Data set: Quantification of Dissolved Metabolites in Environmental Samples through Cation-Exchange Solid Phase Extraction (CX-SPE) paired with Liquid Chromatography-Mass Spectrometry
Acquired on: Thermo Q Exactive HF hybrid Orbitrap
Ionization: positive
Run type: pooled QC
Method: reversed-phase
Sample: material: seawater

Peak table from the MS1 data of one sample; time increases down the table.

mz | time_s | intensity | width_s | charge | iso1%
306.300 | 662 | 5.0e4 | 4 | - | -
424.180 | 662 | 4.7e4 | 3 | - | -
173.133 | 662 | 2.8e5 | 3 | 1 | 14
231.625 | 662 | 2.1e5 | 3 | 2 | 29
208.622 | 662 | 2.0e5 | 3 | 2 | 31
255.211 | 662 | 1.9e5 | 3 | 1 | 22
462.243 | 662 | 1.2e5 | 3 | 1 | 24
211.112 | 662 | 7.8e4 | 3 | - | -
299.201 | 662 | 7.2e4 | 6 | - | -
251.131 | 662 | 6.7e4 | 4 | - | -
421.217 | 662 | 6.3e4 | 3 | - | -
427.234 | 662 | 6.2e4 | 3 | - | -
467.222 | 663 | 1.9e5 | 3 | 1 | 35
230.617 | 663 | 1.3e5 | 3 | - | -
124.041 | 663 | 1.0e5 | 8 | - | -
325.238 | 663 | 6.7e4 | 6 | - | -
330.337 | 663 | 1.5e5 | 3 | 1 | 28
393.305 | 663 | 1.1e5 | 4 | 1 | 26
453.233 | 663 | 4.5e4 | 2 | - | -
540.333 | 664 | 4.7e4 | 6 | - | -
188.564 | 664 | 2.8e5 | 4 | - | -
94.546 | 665 | 1.3e5 | 6 | - | -
414.304 | 665 | 8.0e4 | 9 | - | -
222.548 | 666 | 5.9e4 | 16 | - | -
496.306 | 667 | 6.4e4 | 7 | - | -
222.550 | 667 | 5.1e4 | 1 | - | -
124.041 | 668 | 1.0e5 | 6 | - | -
188.563 | 669 | 2.6e5 | 2 | - | -
255.232 | 669 | 4.9e4 | 6 | - | -
91.030 | 669 | 1.1e5 | 66 | - | -
319.191 | 669 | 5.6e4 | 3 | - | -
452.280 | 669 | 1.8e5 | 7 | 1 | 27
408.254 | 670 | 2.9e5 | 7 | 1 | 29
436.285 | 670 | 6.2e4 | 3 | - | -
338.284 | 670 | 5.3e4 | 37 | - | -
94.546 | 671 | 1.1e5 | 8 | - | -
115.016 | 673 | 1.7e5 | 345 | - | -
364.227 | 673 | 2.0e5 | 3 | 1 | 30
188.564 | 674 | 2.9e5 | 3 | - | -
102.092 | 674 | 1.5e5 | 3 | - | -
326.284 | 674 | 5.2e4 | 28 | - | -
299.258 | 675 | 3.2e5 | 6 | 1 | 20
140.015 | 675 | 9.7e4 | 337 | - | -
414.304 | 675 | 9.6e4 | 4 | 1 | 29
103.532 | 675 | 5.9e4 | 9 | - | -
540.448 | 675 | 6.8e4 | 4 | - | -
230.646 | 675 | 4.9e4 | 8 | - | -
123.548 | 675 | 4.7e4 | 2 | - | -
181.015 | 675 | 6.3e4 | 57 | - | -
103.038 | 676 | 1.2e5 | 343 | - | -
301.216 | 676 | 1.7e5 | 3 | 1 | 25
321.242 | 676 | 5.0e4 | 8 | - | -
496.421 | 676 | 1.6e5 | 4 | 1 | 25
102.092 | 677 | 1.5e5 | 2 | - | -
288.939 | 677 | 7.6e4 | 183 | - | -
452.395 | 678 | 2.6e5 | 3 | 1 | 26
188.564 | 679 | 3.1e5 | 13 | - | -
286.942 | 680 | 2.0e5 | 397 | - | -
281.248 | 680 | 6.0e4 | 17 | - | -
395.241 | 680 | 1.8e5 | 3 | 1 | 19
391.342 | 680 | 8.1e4 | 3 | - | -
418.317 | 680 | 5.4e4 | 3 | - | -
101.980 | 680 | 5.1e4 | 3 | - | -
408.369 | 680 | 3.1e5 | 3 | 1 | 26
247.133 | 680 | 1.2e5 | 6 | 2 | 28
124.041 | 680 | 1.0e5 | 7 | - | -
413.324 | 680 | 4.9e4 | 2 | - | -
102.041 | 681 | 7.4e4 | 3 | - | -
102.092 | 681 | 1.6e5 | 6 | - | -
94.547 | 681 | 7.0e4 | 4 | - | -
364.342 | 682 | 1.4e5 | 4 | 1 | 26
320.259 | 682 | 8.2e4 | 3 | - | -
369.298 | 682 | 5.9e4 | 4 | - | -
111.021 | 682 | 3.3e5 | 4 | - | -
303.232 | 682 | 3.3e5 | 4 | 1 | 25
305.248 | 683 | 7.2e4 | 4 | - | -
356.353 | 683 | 4.8e4 | 4 | - | -
348.290 | 683 | 1.3e5 | 3 | 1 | 26
263.237 | 683 | 5.0e4 | 9 | - | -
327.253 | 683 | 3.2e5 | 4 | 1 | 21
452.233 | 683 | 5.6e4 | 3 | - | -
268.882 | 683 | 5.1e4 | 33 | - | -
425.215 | 684 | 8.5e4 | 3 | - | -
403.233 | 684 | 2.1e5 | 3 | 1 | 22
309.908 | 684 | 8.4e4 | 121 | - | -
448.291 | 684 | 7.4e4 | 3 | - | -
340.264 | 685 | 1.7e5 | 3 | 1 | 31
95.050 | 685 | 1.7e5 | 2 | - | -
222.549 | 685 | 5.6e4 | 11 | - | -
102.092 | 687 | 1.6e5 | 5 | - | -
257.227 | 688 | 1.2e5 | 4 | - | -
253.146 | 688 | 5.9e4 | 4 | - | -
124.041 | 688 | 1.0e5 | 8 | - | -
111.021 | 689 | 3.2e5 | 5 | - | -
95.050 | 689 | 2.0e5 | 10 | - | -
102.041 | 689 | 7.0e4 | 4 | - | -
246.659 | 689 | 3.1e5 | 3 | 2 | 27
278.910 | 689 | 9.3e4 | 387 | - | -
226.146 | 690 | 2.2e5 | 3 | 2 | 28
209.077 | 690 | 1.1e5 | 43 | - | -
